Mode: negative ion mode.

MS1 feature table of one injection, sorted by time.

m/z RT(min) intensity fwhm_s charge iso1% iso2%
160.842 10.59 6.5e1 46 - - -
162.986 10.59 9.1e0 6 - - -
178.979 10.59 7.7e0 8 - - -
485.284 10.60 1.0e1 6 - - -
137.009 10.60 3.1e1 29 - - -
177.850 10.60 1.4e1 4 - - -
141.866 10.60 1.1e1 3 - - -
115.920 10.62 3.9e1 89 - - -
339.203 10.63 1.1e1 7 - - -
122.891 10.63 8.1e0 4 - - -
179.843 10.64 1.1e1 5 - - -
134.875 10.65 2.0e1 5 - - -
114.937 10.65 1.3e1 3 - - -
206.973 10.65 9.1e0 8 - - -
176.839 10.65 1.2e1 4 - - -
145.926 10.65 9.1e0 7 - - -
146.936 10.66 1.1e1 7 - - -
172.831 10.68 5.7e1 28 - - -
265.146 10.69 1.2e1 4 - - -
339.193 10.70 1.4e1 4 - - -
158.847 10.70 7.1e0 5 - - -
134.990 10.70 6.3e0 7 - - -
160.840 10.71 5.5e1 5 - - -
117.928 10.71 2.1e1 21 - - -
179.836 10.71 1.0e1 2 - - -
485.280 10.72 1.0e1 6 - - -
143.862 10.73 1.3e1 6 - - -
103.921 10.74 1.0e1 9 - - -
318.721 10.74 9.1e0 5 - - -
162.840 10.75 6.4e1 48 - - -
136.869 10.76 2.3e1 4 - - -
102.947 10.76 2.0e1 20 - - -
122.897 10.76 1.1e1 5 - - -
129.867 10.76 9.1e0 4 - - -
179.838 10.76 8.1e0 3 - - -
164.837 10.77 1.8e1 6 - - -
297.738 10.77 8.1e0 6 - - -
118.987 10.77 6.1e0 6 - - -
157.866 10.78 8.1e0 7 - - -
128.878 10.79 6.1e0 3 - - -
101.938 10.79 6.1e0 3 - - -
127.871 10.80 2.9e1 36 - - -
126.879 10.80 7.1e0 6 - - -
163.872 10.81 7.8e0 4 - - -
118.991 10.81 7.0e0 3 - - -
199.805 10.82 4.6e1 11 - - -
405.274 10.82 1.2e1 4 - - -
145.932 10.82 8.6e0 4 - - -
137.007 10.82 2.8e1 9 - - -
206.827 10.82 1.2e1 3 - - -
241.792 10.82 6.9e0 6 - - -
174.829 10.83 3.2e1 32 - - -
314.742 10.83 8.7e0 6 - - -
134.982 10.83 6.8e0 5 - - -
114.934 10.84 1.4e1 8 - - -
199.807 10.85 3.8e1 11 - - -
418.980 10.85 1.2e1 8 - - -
162.981 10.85 7.4e0 5 - - -
100.931 10.86 1.8e1 8 - - -
103.925 10.87 9.8e0 4 - - -
168.837 10.87 4.7e1 45 - - -
101.930 10.88 7.1e0 6 - - -
134.988 10.93 7.1e0 7 - - -
159.869 10.93 1.6e1 3 - - -
265.142 10.93 1.5e1 6 - - -
265.146 10.94 2.8e1 6 - - -
145.931 10.94 1.1e1 8 - - -
134.887 10.96 3.5e1 4 - - -
135.903 10.96 1.2e1 4 - - -
161.873 10.96 9.1e0 4 - - -
146.945 10.96 8.1e0 4 - - -
102.948 10.97 1.8e1 5 - - -
179.842 10.97 1.3e1 5 - - -
141.869 10.98 1.8e1 5 - - -
114.930 11.00 1.0e1 7 - - -
103.920 11.01 9.1e0 6 - - -
172.833 11.03 5.3e1 6 - - -
125.874 11.04 3.7e1 16 - - -
177.841 11.04 1.2e1 3 - - -
312.737 11.04 7.1e0 5 - - -
299.735 11.04 6.1e0 6 - - -
180.866 11.04 1.5e1 4 - - -
485.277 11.04 1.5e1 9 - - -
173.872 11.04 9.1e0 8 - - -
103.917 11.04 8.7e0 5 - - -
195.812 11.05 5.8e1 4 - - -
140.870 11.05 8.6e0 4 - - -
141.867 11.06 2.3e1 6 - - -
122.892 11.06 8.1e0 7 - - -
100.934 11.07 1.9e1 7 - - -
129.867 11.08 9.6e0 8 - - -
405.265 11.09 1.9e1 10 - - -
159.869 11.09 1.0e1 5 - - -
136.874 11.11 2.7e1 8 - - -
112.986 11.12 8.1e0 6 - - -
137.007 11.14 3.0e1 16 - - -
164.838 11.14 1.9e1 4 - - -
100.929 11.15 2.6e1 5 - - -
117.928 11.15 2.1e1 20 - - -
199.805 11.16 5.3e1 8 - - -
